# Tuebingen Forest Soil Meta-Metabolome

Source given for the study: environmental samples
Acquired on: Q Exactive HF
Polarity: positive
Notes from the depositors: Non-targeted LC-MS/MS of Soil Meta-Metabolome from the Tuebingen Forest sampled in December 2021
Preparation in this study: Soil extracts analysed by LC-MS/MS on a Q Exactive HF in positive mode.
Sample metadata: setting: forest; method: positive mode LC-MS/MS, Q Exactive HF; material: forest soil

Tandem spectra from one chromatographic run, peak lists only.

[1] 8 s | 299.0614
(73.047 : 375)|(91.058 : 275)|(155.085 : 272)|(187.112 : 262)|(213.126 : 185)|(267.016 : 294)|(268.997 : 468)|(285.029 : 999)|(286.031 : 231)|(299.061 : 620)

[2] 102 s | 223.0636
(95.086 : 715)|(107.086 : 787)|(123.080 : 692)|(137.096 : 643)|(149.096 : 623)|(155.974 : 999)|(165.091 : 904)|(177.956 : 719)|(178.971 : 745)|(218.047 : 757)

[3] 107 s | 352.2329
(57.071 : 80)|(73.047 : 121)|(74.097 : 999)|(91.058 : 134)|(221.282 : 49)|(285.010 : 85)

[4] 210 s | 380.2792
(60.045 : 155)|(74.097 : 999)|(81.070 : 109)|(107.086 : 116)|(121.101 : 104)|(149.096 : 274)|(159.117 : 112)|(319.191 : 154)|(362.270 : 136)|(380.283 : 570)

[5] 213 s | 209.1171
(81.070 : 425)|(93.070 : 391)|(95.086 : 415)|(99.044 : 834)|(107.086 : 999)|(121.101 : 498)|(123.080 : 612)|(151.076 : 523)|(167.106 : 509)|(209.115 : 675)

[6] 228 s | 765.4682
(58.066 : 391)|(100.076 : 250)|(275.163 : 89)|(315.195 : 155)|(374.232 : 999)|(375.236 : 246)

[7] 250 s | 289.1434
(107.086 : 999)|(119.086 : 649)|(121.101 : 767)|(133.101 : 779)|(145.101 : 593)|(197.133 : 737)|(227.143 : 780)|(243.138 : 921)|(243.211 : 629)|(289.142 : 930)

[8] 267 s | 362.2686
(60.045 : 569)|(74.097 : 999)|(81.070 : 640)|(95.086 : 672)|(107.086 : 841)|(109.101 : 697)|(119.086 : 613)|(121.101 : 554)|(133.101 : 591)|(159.117 : 534)

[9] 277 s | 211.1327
(71.050 : 190)|(95.086 : 116)|(111.044 : 218)|(123.081 : 999)|(125.096 : 195)|(151.112 : 147)|(153.091 : 845)|(155.085 : 207)|(165.127 : 135)|(211.131 : 755)

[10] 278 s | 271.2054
(109.102 : 569)|(131.086 : 579)|(145.101 : 554)|(147.117 : 631)|(149.096 : 859)|(171.117 : 678)|(185.132 : 999)|(187.148 : 612)|(229.159 : 975)|(271.204 : 739)

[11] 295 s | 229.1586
(81.070 : 470)|(105.070 : 355)|(119.086 : 482)|(145.101 : 334)|(147.117 : 720)|(157.101 : 323)|(159.117 : 327)|(171.117 : 999)|(173.096 : 462)|(229.161 : 908)

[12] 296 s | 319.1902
(74.097 : 588)|(81.070 : 656)|(95.086 : 801)|(107.086 : 999)|(109.101 : 572)|(119.086 : 636)|(121.101 : 745)|(145.101 : 570)|(215.143 : 636)|(319.189 : 616)

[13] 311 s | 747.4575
(147.080 : 141)|(187.112 : 161)|(269.190 : 83)|(315.195 : 63)|(332.222 : 78)|(374.232 : 999)|(375.237 : 263)|(376.239 : 43)

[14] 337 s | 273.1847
(81.070 : 635)|(95.086 : 932)|(105.070 : 804)|(109.101 : 574)|(119.086 : 564)|(145.101 : 999)|(159.117 : 620)|(173.132 : 806)|(213.127 : 575)|(273.184 : 873)

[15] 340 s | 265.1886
(81.070 : 100)|(95.086 : 89)|(105.070 : 88)|(107.086 : 88)|(119.086 : 79)|(133.101 : 82)|(159.117 : 99)|(205.123 : 79)|(225.128 : 80)|(265.188 : 999)

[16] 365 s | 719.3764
(357.204 : 322)|(358.206 : 82)|(369.166 : 40)|(371.183 : 999)|(372.186 : 229)|(373.200 : 99)|(387.166 : 107)|(387.215 : 102)|(389.194 : 47)

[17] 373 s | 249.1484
(81.034 : 830)|(93.070 : 762)|(95.049 : 781)|(95.086 : 787)|(107.086 : 740)|(121.101 : 887)|(123.044 : 919)|(149.060 : 999)|(205.158 : 691)|(249.146 : 842)

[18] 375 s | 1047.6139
(379.185 : 999)|(380.189 : 219)|(397.196 : 485)|(398.199 : 108)|(713.399 : 52)

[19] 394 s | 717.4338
(357.204 : 465)|(358.207 : 91)|(375.215 : 57)|(383.219 : 999)|(384.221 : 257)|(385.161 : 237)|(385.200 : 273)|(386.203 : 44)

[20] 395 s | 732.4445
(336.231 : 55)|(357.203 : 593)|(358.206 : 53)|(380.219 : 62)|(383.221 : 64)|(385.157 : 51)|(398.230 : 999)|(399.234 : 269)|(400.242 : 49)|(401.208 : 63)

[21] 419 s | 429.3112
(57.071 : 86)|(74.097 : 999)|(75.100 : 48)|(297.185 : 176)|(298.188 : 44)|(371.220 : 52)|(385.091 : 68)|(401.086 : 52)|(403.102 : 696)|(418.126 : 111)

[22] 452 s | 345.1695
(74.097 : 955)|(81.070 : 944)|(95.086 : 999)|(107.086 : 939)|(109.101 : 871)|(121.101 : 722)|(125.096 : 820)|(312.062 : 938)|(329.065 : 898)|(330.072 : 926)

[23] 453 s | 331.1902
(95.086 : 435)|(107.086 : 442)|(109.101 : 426)|(123.117 : 395)|(165.091 : 638)|(269.189 : 640)|(274.062 : 417)|(285.184 : 486)|(313.179 : 483)|(331.189 : 999)

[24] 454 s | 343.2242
(81.070 : 288)|(95.086 : 279)|(107.086 : 258)|(109.101 : 259)|(123.117 : 358)|(147.080 : 265)|(180.081 : 400)|(230.096 : 296)|(287.201 : 252)|(343.226 : 999)

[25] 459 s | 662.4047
(84.081 : 232)|(253.158 : 999)|(254.162 : 208)|(271.169 : 412)|(272.173 : 85)|(299.164 : 146)|(317.175 : 386)|(318.178 : 102)|(346.238 : 147)|(662.406 : 170)

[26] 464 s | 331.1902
(95.086 : 159)|(107.086 : 210)|(109.102 : 173)|(133.101 : 161)|(165.091 : 344)|(179.107 : 180)|(269.189 : 142)|(285.185 : 252)|(287.200 : 174)|(331.188 : 999)

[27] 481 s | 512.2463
(56.914 : 33)|(180.063 : 38)|(241.104 : 79)|(294.131 : 45)|(355.172 : 443)|(356.176 : 89)|(412.194 : 85)|(455.225 : 96)|(456.228 : 23)|(512.246 : 999)

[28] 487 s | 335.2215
(81.070 : 889)|(95.086 : 999)|(105.070 : 890)|(107.086 : 879)|(109.101 : 903)|(119.086 : 873)|(121.101 : 989)|(133.101 : 747)|(147.117 : 951)|(271.205 : 828)

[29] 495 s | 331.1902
(107.086 : 302)|(163.075 : 393)|(165.091 : 639)|(229.122 : 438)|(267.174 : 428)|(269.189 : 419)|(285.185 : 999)|(286.188 : 242)|(315.195 : 279)|(331.189 : 500)

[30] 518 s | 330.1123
(163.075 : 90)|(231.138 : 90)|(269.190 : 53)|(285.185 : 61)|(287.200 : 110)|(300.065 : 999)|(301.069 : 220)|(315.089 : 192)|(316.092 : 51)|(330.112 : 385)

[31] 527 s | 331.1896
(81.070 : 234)|(95.086 : 254)|(109.101 : 235)|(123.117 : 552)|(165.091 : 343)|(217.086 : 960)|(229.086 : 275)|(235.096 : 737)|(313.180 : 446)|(331.188 : 999)

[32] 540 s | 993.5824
(361.174 : 999)|(362.178 : 214)|(379.185 : 321)|(380.188 : 70)

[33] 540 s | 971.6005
(317.211 : 68)|(339.193 : 999)|(340.196 : 219)|(357.203 : 812)|(358.206 : 185)|(380.220 : 109)

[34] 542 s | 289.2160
(69.070 : 596)|(81.070 : 877)|(95.086 : 904)|(107.086 : 766)|(109.101 : 999)|(121.101 : 685)|(133.101 : 706)|(149.096 : 704)|(173.132 : 695)|(289.215 : 741)

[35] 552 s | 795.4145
(74.097 : 26)|(89.060 : 12)|(142.938 : 24)|(239.086 : 18)|(631.440 : 19)|(675.465 : 257)|(676.468 : 100)|(677.470 : 22)|(795.414 : 999)

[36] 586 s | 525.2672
(74.097 : 476)|(197.078 : 100)|(297.131 : 411)|(311.147 : 524)|(312.150 : 92)|(411.199 : 999)|(412.202 : 219)|(425.214 : 449)|(426.218 : 111)|(525.263 : 971)

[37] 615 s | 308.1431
(77.033 : 9)|(77.039 : 6)|(81.070 : 7)|(95.086 : 7)|(292.112 : 8)|(293.119 : 16)|(295.135 : 5)|(308.143 : 999)

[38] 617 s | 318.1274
(81.070 : 7)|(95.086 : 7)|(107.086 : 7)|(109.101 : 8)|(121.101 : 8)|(149.096 : 8)|(150.099 : 7)|(272.209 : 12)|(303.104 : 7)|(318.127 : 999)

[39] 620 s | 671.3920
(57.071 : 123)|(74.097 : 999)|(211.148 : 43)|(253.195 : 56)|(270.161 : 41)|(357.203 : 48)|(671.390 : 153)

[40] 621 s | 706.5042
(57.071 : 118)|(74.097 : 999)|(75.100 : 49)|(253.195 : 47)|(271.205 : 45)|(317.211 : 130)

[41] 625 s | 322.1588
(306.126 : 9)|(307.135 : 19)|(308.138 : 6)|(322.159 : 999)

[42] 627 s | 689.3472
(57.071 : 104)|(74.097 : 999)|(75.100 : 48)|(358.120 : 158)|(359.124 : 46)|(373.143 : 231)|(374.147 : 81)

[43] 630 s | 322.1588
(74.097 : 7)|(306.129 : 6)|(307.134 : 26)|(308.139 : 9)|(309.150 : 7)|(322.159 : 999)

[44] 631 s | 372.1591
(216.810 : 130)|(259.110 : 98)|(287.107 : 286)|(302.129 : 141)|(315.100 : 146)|(342.113 : 999)|(343.119 : 264)|(357.114 : 168)|(358.119 : 727)|(359.124 : 161)

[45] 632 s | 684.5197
(57.071 : 108)|(74.097 : 999)|(187.112 : 144)|(211.148 : 51)|(253.195 : 145)|(299.200 : 74)|(315.195 : 292)

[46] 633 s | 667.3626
(57.071 : 71)|(74.097 : 627)|(287.106 : 112)|(302.129 : 74)|(357.111 : 128)|(358.119 : 943)|(359.123 : 250)|(373.143 : 999)|(374.146 : 305)|(667.363 : 79)

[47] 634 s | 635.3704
(57.071 : 123)|(74.097 : 999)|(89.060 : 49)|(95.086 : 45)|(109.102 : 48)|(141.016 : 142)|(187.111 : 45)|(337.177 : 126)|(339.192 : 82)

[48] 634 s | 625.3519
(57.071 : 111)|(74.097 : 999)|(287.106 : 72)|(315.100 : 57)|(357.111 : 83)|(358.120 : 659)|(359.123 : 190)|(373.143 : 816)|(374.146 : 235)|(625.350 : 83)

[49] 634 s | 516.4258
(57.071 : 291)|(74.097 : 999)|(291.078 : 167)|(292.081 : 162)|(331.144 : 110)|(347.140 : 140)|(348.143 : 216)|(387.207 : 132)|(403.202 : 117)|(404.206 : 361)

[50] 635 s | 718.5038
(57.071 : 116)|(74.097 : 999)|(75.100 : 42)|(351.086 : 113)|(369.097 : 69)

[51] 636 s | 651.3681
(74.097 : 578)|(287.106 : 151)|(302.130 : 100)|(315.101 : 101)|(357.112 : 167)|(358.119 : 933)|(359.123 : 252)|(373.143 : 999)|(374.147 : 288)|(651.367 : 89)

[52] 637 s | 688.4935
(57.071 : 114)|(74.097 : 999)|(187.112 : 116)|(211.148 : 53)|(253.195 : 154)|(271.205 : 88)|(299.200 : 96)|(301.216 : 167)|(317.211 : 245)|(318.214 : 58)

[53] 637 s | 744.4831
(57.071 : 143)|(74.097 : 999)|(253.195 : 52)|(335.090 : 49)|(358.119 : 60)|(373.143 : 158)|(374.148 : 53)|(616.281 : 57)|(627.309 : 51)|(673.319 : 115)

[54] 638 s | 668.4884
(57.071 : 131)|(74.097 : 999)|(335.091 : 47)|(358.119 : 64)|(373.144 : 118)

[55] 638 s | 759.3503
(57.071 : 125)|(74.097 : 999)|(75.100 : 47)|(93.070 : 46)|(95.086 : 49)|(133.101 : 45)|(253.195 : 82)|(360.097 : 47)|(375.122 : 129)|(759.344 : 59)

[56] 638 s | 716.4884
(57.071 : 116)|(74.097 : 999)|(299.200 : 118)

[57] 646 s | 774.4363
(57.071 : 135)|(74.097 : 999)|(75.100 : 42)|(187.112 : 40)|(253.194 : 40)|(358.120 : 86)|(373.143 : 163)|(374.147 : 48)|(669.321 : 89)|(670.323 : 53)

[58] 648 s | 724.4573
(57.071 : 111)|(74.097 : 999)|(199.169 : 42)|(253.195 : 45)|(358.120 : 249)|(359.123 : 73)|(373.143 : 391)|(374.147 : 126)|(651.369 : 52)

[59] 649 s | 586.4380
(57.071 : 134)|(74.097 : 999)|(75.100 : 47)|(345.161 : 68)|(401.224 : 113)|(402.228 : 41)|(457.287 : 205)|(458.290 : 64)|(513.349 : 75)

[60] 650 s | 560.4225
(57.071 : 110)|(74.097 : 999)|(75.100 : 46)|(187.112 : 40)|(216.867 : 55)|(319.146 : 63)|(375.208 : 142)|(431.272 : 55)

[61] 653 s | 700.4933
(57.071 : 117)|(74.097 : 999)|(75.100 : 48)|(187.112 : 54)|(253.195 : 202)|(254.198 : 41)|(313.216 : 49)|(315.195 : 102)

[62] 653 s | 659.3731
(57.071 : 112)|(74.097 : 999)|(75.100 : 46)|(81.070 : 44)|(95.086 : 43)|(271.205 : 55)|(358.119 : 106)|(373.143 : 160)|(374.148 : 43)|(375.120 : 52)

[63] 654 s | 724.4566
(57.071 : 110)|(74.097 : 999)|(75.100 : 73)|(253.195 : 41)|(358.120 : 197)|(359.124 : 53)|(373.143 : 399)|(374.147 : 120)|(651.367 : 78)|(652.371 : 49)

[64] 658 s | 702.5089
(57.071 : 114)|(74.097 : 999)|(75.100 : 48)|(253.195 : 112)

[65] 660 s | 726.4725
(57.071 : 124)|(74.097 : 999)|(75.100 : 44)|(191.179 : 44)|(358.119 : 358)|(359.123 : 96)|(373.143 : 582)|(374.146 : 168)|(653.384 : 125)|(654.386 : 68)

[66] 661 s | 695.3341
(57.071 : 107)|(74.097 : 999)|(75.100 : 59)|(191.180 : 42)|(380.102 : 108)|(395.125 : 586)|(396.128 : 161)

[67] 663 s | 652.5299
(57.071 : 123)|(74.097 : 999)|(287.107 : 94)|(302.130 : 69)|(315.101 : 70)|(357.112 : 87)|(358.119 : 698)|(359.123 : 161)|(373.143 : 767)|(374.146 : 188)

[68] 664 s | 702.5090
(57.071 : 114)|(74.097 : 999)|(75.100 : 52)|(253.195 : 146)|(271.205 : 48)|(299.200 : 60)

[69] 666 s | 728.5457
(57.071 : 122)|(74.097 : 999)|(191.179 : 102)

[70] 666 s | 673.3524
(57.071 : 97)|(74.097 : 999)|(191.180 : 42)|(358.120 : 108)|(373.143 : 163)|(374.146 : 48)|(673.345 : 61)

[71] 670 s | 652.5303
(57.071 : 116)|(74.097 : 999)|(211.148 : 52)|(253.195 : 150)|(299.200 : 54)

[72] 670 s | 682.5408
(57.071 : 112)|(74.097 : 999)|(75.100 : 42)|(253.195 : 156)

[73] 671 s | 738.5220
(57.071 : 189)|(74.097 : 999)|(423.171 : 129)|(479.234 : 170)|(535.297 : 231)|(536.300 : 86)|(591.359 : 169)|(592.363 : 81)|(647.422 : 275)|(648.424 : 162)

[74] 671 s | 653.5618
(57.071 : 110)|(74.097 : 999)|(75.100 : 43)|(155.086 : 40)|(159.117 : 42)|(211.148 : 94)|(253.195 : 259)|(254.198 : 63)|(282.279 : 43)|(299.201 : 106)

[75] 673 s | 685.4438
(57.071 : 114)|(74.097 : 999)|(75.100 : 45)|(253.195 : 119)|(335.198 : 98)|(373.235 : 660)|(374.238 : 179)

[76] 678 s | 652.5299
(57.071 : 112)|(74.097 : 999)|(299.200 : 112)

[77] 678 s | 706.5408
(57.071 : 116)|(74.097 : 999)|(75.100 : 43)|(95.086 : 49)|(161.096 : 48)|(253.195 : 86)|(285.221 : 154)|(299.200 : 66)

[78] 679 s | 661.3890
(57.071 : 114)|(74.097 : 999)|(191.179 : 127)|(321.183 : 45)

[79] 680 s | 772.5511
(57.071 : 128)|(74.097 : 999)|(75.100 : 45)|(253.195 : 216)|(254.198 : 44)|(313.216 : 52)

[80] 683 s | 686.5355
(57.071 : 135)|(60.045 : 58)|(74.097 : 999)|(75.100 : 48)|(95.086 : 41)|(253.195 : 106)|(358.119 : 64)|(373.143 : 83)

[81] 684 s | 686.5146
(57.071 : 119)|(74.097 : 999)|(75.100 : 48)|(253.195 : 107)|(373.234 : 43)|(374.238 : 47)

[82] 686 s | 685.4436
(57.071 : 119)|(60.045 : 47)|(74.097 : 999)|(75.100 : 66)|(211.148 : 72)|(253.195 : 359)|(254.198 : 88)|(335.198 : 141)|(373.235 : 902)|(374.238 : 238)

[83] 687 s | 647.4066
(57.071 : 52)|(71.932 : 42)|(72.044 : 22)|(74.097 : 431)|(173.132 : 21)|(191.179 : 30)|(349.213 : 28)|(647.405 : 999)

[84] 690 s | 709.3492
(57.071 : 88)|(74.097 : 734)|(365.078 : 54)|(380.101 : 157)|(381.105 : 53)|(395.125 : 999)|(396.129 : 310)|(397.131 : 42)

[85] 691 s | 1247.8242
(211.148 : 108)|(253.195 : 569)|(254.198 : 108)|(313.216 : 56)|(335.198 : 999)|(336.201 : 223)|(376.224 : 69)|(635.406 : 568)|(636.410 : 264)|(637.413 : 52)

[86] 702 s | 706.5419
(57.071 : 118)|(74.097 : 999)|(75.100 : 52)|(211.148 : 43)|(253.195 : 284)|(254.198 : 61)|(313.216 : 80)

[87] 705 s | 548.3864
(57.071 : 112)|(74.097 : 999)|(75.100 : 53)|(126.091 : 47)|(191.179 : 43)

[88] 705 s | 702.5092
(57.071 : 121)|(74.097 : 999)|(89.060 : 43)|(90.977 : 71)|(158.964 : 58)|(211.148 : 46)|(226.951 : 85)|(253.195 : 264)|(254.198 : 64)|(313.215 : 50)

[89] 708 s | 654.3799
(57.071 : 137)|(70.066 : 43)|(74.097 : 999)|(75.100 : 46)|(141.016 : 57)|(228.084 : 50)|(242.099 : 52)|(452.334 : 133)|(453.337 : 40)|(654.377 : 125)

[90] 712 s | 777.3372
(57.071 : 134)|(74.097 : 999)|(75.100 : 46)|(253.194 : 50)|(380.102 : 125)|(381.105 : 43)|(395.125 : 780)|(396.129 : 221)|(663.344 : 127)|(664.348 : 89)

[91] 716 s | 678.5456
(55.055 : 43)|(57.071 : 128)|(69.070 : 41)|(74.097 : 999)|(141.016 : 48)|(191.179 : 75)|(228.084 : 93)|(242.100 : 48)|(478.350 : 140)

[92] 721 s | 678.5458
(57.071 : 111)|(74.097 : 999)|(75.100 : 47)|(191.179 : 62)|(228.084 : 65)|(285.221 : 150)|(478.349 : 90)

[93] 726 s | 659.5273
(57.071 : 170)|(74.097 : 999)|(362.187 : 214)|(418.250 : 332)|(419.253 : 106)|(474.313 : 649)|(475.316 : 232)|(530.375 : 307)|(531.378 : 134)|(586.437 : 137)

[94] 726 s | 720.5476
(57.071 : 187)|(74.097 : 963)|(423.208 : 196)|(479.270 : 438)|(480.274 : 168)|(535.333 : 999)|(536.336 : 428)|(591.396 : 404)|(592.399 : 189)|(647.458 : 220)

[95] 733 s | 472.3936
(74.097 : 36)|(372.268 : 27)|(373.274 : 13)|(386.284 : 290)|(387.290 : 166)|(388.296 : 44)|(400.300 : 23)|(401.306 : 16)|(472.394 : 999)

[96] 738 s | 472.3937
(74.097 : 35)|(372.269 : 29)|(373.274 : 14)|(386.284 : 274)|(387.290 : 196)|(388.295 : 48)|(400.299 : 20)|(401.307 : 19)|(472.394 : 999)

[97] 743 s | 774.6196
(57.071 : 51)|(74.097 : 292)|(706.632 : 999)|(707.635 : 567)|(708.636 : 136)

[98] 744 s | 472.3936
(74.097 : 43)|(251.046 : 16)|(372.269 : 30)|(373.274 : 13)|(386.284 : 253)|(387.290 : 186)|(388.294 : 44)|(400.301 : 17)|(401.306 : 18)|(472.394 : 999)

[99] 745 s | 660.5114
(57.071 : 139)|(74.097 : 999)|(75.100 : 46)|(191.179 : 55)|(251.047 : 52)|(307.109 : 59)|(363.171 : 105)

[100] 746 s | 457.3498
(57.071 : 31)|(74.097 : 243)|(129.988 : 48)|(153.115 : 24)|(184.890 : 28)|(189.071 : 28)|(216.804 : 221)|(303.327 : 43)|(457.350 : 999)

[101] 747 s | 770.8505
(57.071 : 79)|(74.097 : 539)|(90.977 : 296)|(158.964 : 246)|(191.179 : 41)|(226.951 : 406)|(362.926 : 44)|(706.631 : 999)

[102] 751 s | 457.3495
(57.071 : 44)|(74.097 : 215)|(95.087 : 28)|(109.937 : 20)|(113.028 : 29)|(219.758 : 104)|(225.113 : 22)|(457.352 : 999)

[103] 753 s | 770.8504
(57.071 : 76)|(74.097 : 415)|(90.977 : 296)|(158.964 : 256)|(226.951 : 399)|(362.924 : 40)|(706.631 : 999)

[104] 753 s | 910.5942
(74.097 : 386)|(90.977 : 999)|(158.964 : 460)|(191.180 : 50)|(226.952 : 130)

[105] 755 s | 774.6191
(74.097 : 166)|(706.632 : 999)|(707.635 : 546)|(708.637 : 141)

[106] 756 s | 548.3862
(57.071 : 118)|(74.097 : 999)

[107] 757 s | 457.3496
(57.071 : 36)|(74.097 : 197)|(75.039 : 17)|(90.976 : 21)|(151.882 : 24)|(154.938 : 18)|(457.351 : 999)

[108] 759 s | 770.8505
(57.071 : 57)|(74.097 : 375)|(90.977 : 333)|(158.964 : 315)|(226.951 : 454)|(362.925 : 48)|(706.631 : 999)

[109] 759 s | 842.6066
(74.097 : 624)|(191.179 : 44)|(706.631 : 999)|(707.634 : 533)|(708.638 : 123)

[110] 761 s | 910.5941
(74.097 : 426)|(90.977 : 999)|(95.086 : 42)|(158.964 : 435)|(226.951 : 160)|(706.631 : 53)|(910.598 : 40)

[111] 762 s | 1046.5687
(74.097 : 220)|(90.977 : 999)|(158.964 : 721)|(226.951 : 647)

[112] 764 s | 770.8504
(57.071 : 52)|(74.097 : 361)|(90.977 : 365)|(158.964 : 362)|(226.951 : 582)|(362.927 : 59)|(706.632 : 999)

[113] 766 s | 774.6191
(74.097 : 148)|(706.631 : 999)|(707.635 : 554)|(708.638 : 138)

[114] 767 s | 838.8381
(74.097 : 635)|(90.977 : 527)|(95.086 : 40)|(158.964 : 535)|(218.248 : 79)|(226.951 : 999)|(294.939 : 54)|(362.926 : 152)|(430.915 : 40)|(706.632 : 321)

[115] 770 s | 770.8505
(57.071 : 65)|(74.097 : 394)|(90.977 : 595)|(158.964 : 508)|(226.951 : 844)|(362.926 : 96)|(706.632 : 999)

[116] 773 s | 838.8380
(74.097 : 498)|(90.977 : 475)|(158.964 : 499)|(226.951 : 999)|(227.955 : 44)|(294.941 : 52)|(362.926 : 192)|(430.918 : 57)|(706.632 : 245)

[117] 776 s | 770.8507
(57.071 : 59)|(74.097 : 333)|(90.977 : 726)|(158.964 : 625)|(226.951 : 999)|(362.926 : 107)|(706.632 : 807)

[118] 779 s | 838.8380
(74.097 : 400)|(90.977 : 513)|(158.964 : 526)|(226.951 : 999)|(294.939 : 43)|(362.926 : 195)|(430.913 : 42)|(706.631 : 179)
